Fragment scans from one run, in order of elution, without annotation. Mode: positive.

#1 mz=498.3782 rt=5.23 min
strong (>30%): 372.970 498.383
medium (5-30%): 88.112 316.907 344.943 385.009

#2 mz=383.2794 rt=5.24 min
strong (>30%): 130.929 174.924 218.946 236.936 260.961 261.972 322.982 322.994 338.983
medium (5-30%): 158.904 172.977 180.982 216.966 216.986 218.910 278.972 278.991
weak (<5%): 88.112

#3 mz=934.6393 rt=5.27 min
strong (>30%): 934.638
medium (5-30%): 415.170 471.247 527.306 581.241 637.283 675.355 693.366 731.414 749.416 749.441 787.472 805.478
weak (<5%): 471.224 563.214 581.215 619.287 619.302 619.321 637.307 639.399 639.431 731.451 805.518 899.607 917.606

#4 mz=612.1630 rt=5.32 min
strong (>30%): 281.052 297.084 355.072 612.166
medium (5-30%): 207.030 223.066 266.996 299.055 373.085 489.875 505.092 595.148
weak (<5%): 265.016 371.088 371.110 595.123

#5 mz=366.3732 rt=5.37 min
strong (>30%): 88.114 279.093 366.373
medium (5-30%): 135.117 331.330 349.343
weak (<5%): 57.071 83.087 201.046 201.060 331.352

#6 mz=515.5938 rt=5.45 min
strong (>30%): 88.112 515.594
medium (5-30%): 89.117 125.106

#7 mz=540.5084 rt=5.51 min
strong (>30%): 133.084 372.968
medium (5-30%): 100.116

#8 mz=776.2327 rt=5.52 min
strong (>30%): 776.235
medium (5-30%): 266.995 281.051 341.017 355.069 371.101 429.094 445.122 503.111 519.138 741.192
weak (<5%): 73.049 167.058 207.030 223.064 250.964 295.102 297.082 389.108 389.124 415.039 671.990 741.229

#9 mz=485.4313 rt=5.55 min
strong (>30%): 485.429
medium (5-30%): 59.062 172.980 327.297 364.999 365.158 424.932 425.092 425.140
weak (<5%): 302.999

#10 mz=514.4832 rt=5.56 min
strong (>30%): 88.113 514.488
medium (5-30%): 413.256

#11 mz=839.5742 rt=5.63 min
strong (>30%): 579.535
medium (5-30%): 822.551 839.577

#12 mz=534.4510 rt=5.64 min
strong (>30%): 88.113 397.037 439.151
medium (5-30%): 87.066 88.118 144.116 397.049

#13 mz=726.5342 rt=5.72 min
strong (>30%): 726.526
medium (5-30%): 74.099 267.273 335.120 336.133 413.265
weak (<5%): 335.139 414.260

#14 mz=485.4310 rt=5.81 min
strong (>30%): 485.428
medium (5-30%): 59.067 88.112 172.977 326.169 364.993 407.257 425.316
weak (<5%): 102.094 137.058 260.948 260.992

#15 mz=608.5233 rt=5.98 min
strong (>30%): 608.525
medium (5-30%): 88.114 217.105 520.488
weak (<5%): 88.080 218.114 507.397 525.226 548.179 548.284 563.466 591.344 591.360 591.375

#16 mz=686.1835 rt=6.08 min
strong (>30%): 355.068 371.103 686.180
medium (5-30%): 207.030 223.061 267.000 281.052 297.081 429.090 669.156
weak (<5%): 341.012 373.086

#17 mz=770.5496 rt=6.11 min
strong (>30%): 580.533 581.541
medium (5-30%): 579.532 753.550
weak (<5%): 556.504

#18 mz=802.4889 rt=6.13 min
strong (>30%): 715.456 802.494
medium (5-30%): 445.203 532.232
weak (<5%): 223.978

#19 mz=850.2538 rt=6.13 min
strong (>30%): 355.068 850.251
medium (5-30%): 266.995 281.050 341.017 371.102 429.087 445.121 815.222
weak (<5%): 73.048 147.064 207.030 223.063 265.021 297.083 389.102 415.039 503.105 519.132 519.146 577.134 579.538 593.152 789.481 815.192

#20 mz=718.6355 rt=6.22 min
strong (>30%): 184.073
medium (5-30%): 185.076 700.583
weak (<5%): 125.000 716.304

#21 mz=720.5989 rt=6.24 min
strong (>30%): 720.599
medium (5-30%): 184.074 185.076 186.078
weak (<5%): 125.000 187.080 702.586

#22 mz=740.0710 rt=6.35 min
strong (>30%): 556.506 680.499
medium (5-30%): 681.502
weak (<5%): 516.516 557.511 740.072

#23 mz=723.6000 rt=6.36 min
strong (>30%): 723.598
medium (5-30%): 534.526 540.527 540.546 664.525
weak (<5%): 510.517

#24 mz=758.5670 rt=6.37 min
strong (>30%): 758.563
medium (5-30%): 184.072 580.537
weak (<5%): 756.140

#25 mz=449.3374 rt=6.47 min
strong (>30%): 59.063 449.338

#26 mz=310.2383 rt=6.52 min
strong (>30%): 181.085 197.125 251.137 293.173 310.237
medium (5-30%): 73.035 88.113 88.118 101.060 105.068 117.019 127.085 149.030 161.040 165.070 166.120 167.079 180.080 181.014 237.106 237.120 265.183 293.120 293.198
weak (<5%): 84.087 152.096 205.074 226.119 227.139 249.101

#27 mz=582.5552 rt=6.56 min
strong (>30%): 582.559
medium (5-30%): 565.446
weak (<5%): 88.112 184.076

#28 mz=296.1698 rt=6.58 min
strong (>30%): 149.022 177.113 240.076 251.145 279.142 279.151
medium (5-30%): 166.004

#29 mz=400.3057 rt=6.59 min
strong (>30%): 88.113 271.153 383.284
medium (5-30%): 121.065 133.086 165.091 279.934
weak (<5%): 73.028 74.101 89.061 233.190 257.968 327.190 327.213 339.975 355.199

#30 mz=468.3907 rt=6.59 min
strong (>30%): 451.352 468.389
medium (5-30%): 88.113 89.062 177.114 227.125 283.170
weak (<5%): 133.082

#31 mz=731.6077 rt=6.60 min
strong (>30%): 184.071 731.612

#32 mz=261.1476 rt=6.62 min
strong (>30%): 98.977 141.006 141.033 160.030
medium (5-30%): 158.999 159.031 159.997

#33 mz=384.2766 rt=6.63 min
strong (>30%): 384.280
medium (5-30%): 121.063 165.090 227.125 255.124 288.931 323.991 367.206
weak (<5%): 57.075 255.118

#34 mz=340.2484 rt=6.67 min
strong (>30%): 340.248
medium (5-30%): 98.971 131.035 133.087 211.099
weak (<5%): 57.071 73.026 89.060 159.906 239.131

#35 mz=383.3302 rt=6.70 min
strong (>30%): 383.333
medium (5-30%): 219.015 339.002
weak (<5%): 88.112 322.995 325.287

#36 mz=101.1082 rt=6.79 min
strong (>30%): 59.063 101.111
medium (5-30%): 84.087
weak (<5%): 55.055 55.064 84.094

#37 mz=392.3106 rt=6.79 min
strong (>30%): 149.023 150.025
medium (5-30%): 167.033 168.038
weak (<5%): 57.072 71.086 113.133 121.029 122.033 271.939 279.151 280.168

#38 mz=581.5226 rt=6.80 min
strong (>30%): 294.172 518.466 564.471 564.495
medium (5-30%): 149.103 173.088 230.156 257.160 275.189 293.177 518.489

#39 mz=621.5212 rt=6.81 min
strong (>30%): 621.515
medium (5-30%): 59.063 526.208 534.345 538.249 556.263
weak (<5%): 604.395

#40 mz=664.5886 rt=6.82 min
strong (>30%): 629.538 664.581
medium (5-30%): 102.125 184.084 552.332 647.436
weak (<5%): 89.057 277.210

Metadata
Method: QTOF positive mode
Material: lipid standards
Run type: standard
Data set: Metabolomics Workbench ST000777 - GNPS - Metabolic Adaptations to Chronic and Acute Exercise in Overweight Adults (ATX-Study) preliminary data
